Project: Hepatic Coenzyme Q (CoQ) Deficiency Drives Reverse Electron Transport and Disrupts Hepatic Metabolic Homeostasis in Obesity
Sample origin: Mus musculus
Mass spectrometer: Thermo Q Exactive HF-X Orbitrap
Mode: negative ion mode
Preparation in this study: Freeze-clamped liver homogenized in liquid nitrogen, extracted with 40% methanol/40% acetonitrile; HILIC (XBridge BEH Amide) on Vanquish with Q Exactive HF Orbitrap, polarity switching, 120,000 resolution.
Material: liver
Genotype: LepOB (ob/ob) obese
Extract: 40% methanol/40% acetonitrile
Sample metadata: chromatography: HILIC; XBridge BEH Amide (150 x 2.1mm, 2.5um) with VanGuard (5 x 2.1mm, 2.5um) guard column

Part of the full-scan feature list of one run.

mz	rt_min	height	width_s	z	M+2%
195.906	4.77	4.5e4	18	-	-
272.883	4.77	3.8e4	27	-	-
228.993	4.77	3.3e4	19	-	-
101.024	4.77	1.7e4	22	-	-
96.970	4.77	1.7e4	22	-	-
123.957	4.79	1.0e5	13	-	-
129.092	4.79	9.3e4	50	-	-
370.017	4.79	5.7e4	24	-	-
118.005	4.79	4.1e4	17	-	-
127.001	4.79	2.8e4	21	-	-
140.956	4.79	2.2e4	31	-	-
156.943	4.79	2.0e4	17	-	-
517.013	4.79	1.8e4	8	-	-
232.925	4.81	7.7e4	21	-	-
121.004	4.81	5.7e4	68	-	-
208.935	4.81	4.8e4	23	-	-
321.989	4.81	3.9e4	22	-	-
475.003	4.81	2.2e4	18	-	-
210.932	4.81	2.0e4	17	-	-
215.033	4.81	1.8e4	14	-	-
340.020	4.83	1.0e5	21	-	-
435.010	4.83	5.9e4	25	-	-
198.990	4.83	4.5e4	8	-	-
453.927	4.83	3.8e4	10	-	-
157.871	4.83	3.6e4	38	-	-
135.971	4.83	3.1e4	83	-	-
276.036	4.83	2.5e4	28	-	-
403.992	4.83	2.3e4	15	-	-
292.946	4.83	1.9e4	9	-	-
136.033	4.83	1.8e4	5	-	-
173.118	4.83	1.7e4	10	-	-
175.953	4.85	2.8e4	16	-	-
342.016	4.85	2.6e4	14	-	-
119.976	4.88	7.7e4	13	-	-
180.924	4.90	1.8e5	62	-	-
353.007	4.90	1.5e5	47	-	-
288.014	4.90	1.4e5	40	-	-
123.957	4.90	1.3e5	5	-	-
84.009	4.90	1.1e5	16	-	-
157.872	4.90	9.5e4	42	-	-
298.972	4.90	9.4e4	27	-	-
377.946	4.90	7.5e4	17	-	-
500.004	4.90	6.0e4	29	-	-
376.950	4.90	5.5e4	14	-	-
345.097	4.90	4.6e4	13	-	-
300.968	4.90	3.4e4	21	-	-
80.965	4.90	3.3e4	26	-	-
468.986	4.90	2.8e4	33	-	-
127.001	4.90	2.8e4	12	-	-
123.972	4.90	2.7e4	17	-	-
140.925	4.90	2.7e4	30	-	-
163.088	4.90	2.5e4	143	-	-
136.991	4.90	2.3e4	38	-	-
259.970	4.90	1.9e4	7	-	-
112.988	4.90	1.7e4	6	-	-
127.897	4.92	1.3e5	53	-	-
221.906	4.92	1.2e5	21	-	-
223.904	4.92	5.9e4	20	-	-
196.025	4.92	5.3e4	26	-	-
207.014	4.92	4.7e4	50	-	-
124.069	4.92	4.3e4	5	-	-
510.996	4.92	4.1e4	31	-	-
598.973	4.92	4.0e4	8	-	-
837.012	4.92	2.9e4	18	-	-
226.013	4.92	2.2e4	39	-	-
123.425	4.92	1.9e4	10	-	-
182.989	4.92	1.8e4	10	-	-
82.030	4.94	8.2e4	63	-	-
272.003	4.94	4.4e4	37	-	-
283.992	4.94	3.6e4	21	-	-
575.990	4.94	3.4e4	29	-	-
257.974	4.94	3.1e4	22	-	-
386.983	4.94	3.0e4	24	-	-
96.009	4.94	2.2e4	45	-	-
202.026	4.94	1.8e4	16	-	-
582.007	4.94	1.7e4	8	-	-
123.982	4.97	2.1e5	22	-	-
124.350	4.97	5.2e4	24	-	-
690.013	4.97	4.5e4	30	-	-
123.667	4.97	4.3e4	24	-	-
124.057	4.99	1.3e5	12	-	-
166.029	4.99	1.1e5	10	-	-
124.029	4.99	5.7e4	21	-	-
123.946	4.99	4.7e4	16	-	-
304.980	4.99	3.6e4	26	-	-
683.996	4.99	3.2e4	18	-	-
128.007	4.99	2.6e4	21	-	-
213.015	4.99	2.2e4	33	-	-
411.984	5.01	1.5e5	20	-	-
361.092	5.01	1.5e5	17	-	-
272.007	5.01	1.1e5	52	-	-
793.046	5.01	4.4e4	17	-	-
301.964	5.01	4.4e4	21	-	-
896.080	5.01	4.1e4	10	-	-
830.994	5.01	3.6e4	17	-	-
451.976	5.01	3.2e4	36	-	-
281.249	5.01	3.0e4	75	-	-
250.022	5.01	3.0e4	16	-	-
184.919	5.01	2.9e4	43	-	-
558.980	5.03	9.6e4	20	-	-
493.987	5.03	7.7e4	20	-	-
396.019	5.03	5.9e4	18	-	-
286.978	5.03	5.7e4	31	-	-
224.804	5.03	5.3e4	36	-	-
419.996	5.03	3.7e4	20	-	-
533.979	5.03	3.0e4	30	-	-
253.217	5.03	2.5e4	72	-	-
124.058	5.05	1.4e5	12	-	-
106.981	5.05	8.2e4	16	-	-
357.939	5.05	5.6e4	18	-	-
749.083	5.05	5.4e4	10	-	-
523.029	5.05	4.5e4	13	-	-
705.978	5.05	4.0e4	22	-	-
124.197	5.05	3.8e4	21	-	-
125.977	5.05	2.5e4	9	-	-
141.109	5.05	2.1e4	14	-	-
126.029	5.05	2.0e4	13	-	-
347.993	5.05	1.8e4	12	-	-
205.833	5.05	1.7e4	14	-	-
521.033	5.07	2.0e5	18	-	-
499.051	5.07	1.8e5	14	-	-
123.931	5.07	1.7e5	22	-	-
564.997	5.07	1.1e5	50	-	-
668.030	5.07	8.7e4	23	-	-
293.176	5.07	6.9e4	13	-	-
771.065	5.07	5.9e4	12	-	-
545.011	5.07	2.8e4	24	-	-
241.217	5.07	1.8e4	43	-	-
646.048	5.09	8.2e4	16	-	-
624.066	5.09	7.3e4	12	-	-
81.953	5.09	7.1e4	25	-	-
815.029	5.09	3.2e4	22	-	-
560.976	5.09	3.0e4	9	-	-
348.986	5.09	2.6e4	17	-	-
252.021	5.09	1.8e4	5	-	-
264.161	5.09	1.6e4	7	-	-
124.084	5.11	8.7e4	7	-	-
124.023	5.11	4.5e4	13	-	-
173.118	5.11	1.8e4	9	-	-
123.957	5.14	1.5e5	12	-	-
428.993	5.14	9.9e4	28	-	-
536.998	5.14	4.6e4	18	-	-
126.905	5.14	3.7e4	31	-	-
501.047	5.14	3.6e4	16	-	-
487.142	5.14	3.5e4	21	-	-
88.040	5.14	3.4e4	9	-	-
413.979	5.14	2.3e4	18	-	-
304.071	5.16	1.8e5	14	-	-
128.035	5.16	1.5e5	7	-	-
364.000	5.16	1.5e5	33	-	-
239.986	5.16	5.1e4	40	-	-
139.916	5.16	4.0e4	8	-	-
124.062	5.16	3.7e4	21	-	-
273.008	5.16	3.3e4	50	-	-
640.984	5.16	3.3e4	22	-	-
439.986	5.16	2.3e4	8	-	-
157.051	5.16	2.1e4	35	-	-
100.969	5.16	1.7e4	6	-	-
120.017	5.16	1.6e4	17	-	-
334.082	5.18	1.6e5	8	-	-
222.135	5.18	1.4e5	7	1	-
352.122	5.18	1.4e5	5	-	-
158.939	5.18	5.8e4	39	-	-
446.003	5.18	4.5e4	6	-	-
76.970	5.21	1.4e5	26	-	-
208.985	5.21	9.2e4	6	-	-
311.975	5.21	3.4e4	4	-	-
403.992	5.21	2.4e4	7	-	-
181.966	5.21	2.2e4	14	-	-
96.970	5.21	2.2e4	14	-	-
207.990	5.21	2.0e4	8	-	-
269.964	5.21	1.8e4	8	-	-
173.958	5.23	8.8e4	8	-	-
119.976	5.23	8.1e4	13	-	-
232.979	5.23	7.6e4	10	-	-
232.925	5.23	5.5e4	12	-	-
208.935	5.23	5.1e4	13	-	-
134.894	5.23	3.4e4	56	-	-
155.947	5.23	2.5e4	10	-	-
175.953	5.23	2.2e4	12	-	-
254.016	5.23	1.7e4	14	-	-
234.921	5.23	1.7e4	12	-	-
112.923	5.25	1.7e5	9	-	-
146.046	5.25	1.1e5	5	-	-
178.816	5.25	7.7e4	71	-	-
182.922	5.25	6.1e4	18	-	-
226.997	5.25	5.7e4	14	-	-
404.971	5.25	3.2e4	12	-	-
96.977	5.25	2.5e4	26	-	-
216.946	5.25	2.1e4	16	-	-
272.063	5.25	2.0e4	8	-	-
210.932	5.25	1.9e4	9	-	-
114.936	5.25	1.7e4	17	-	-
228.994	5.25	1.7e4	12	-	-
100.968	5.25	1.6e4	9	-	-
143.916	5.27	5.8e4	16	-	-
142.999	5.27	5.0e4	10	-	-
245.043	5.27	4.4e4	8	-	-
99.926	5.27	2.8e4	16	-	-
262.070	5.27	2.4e4	6	-	-
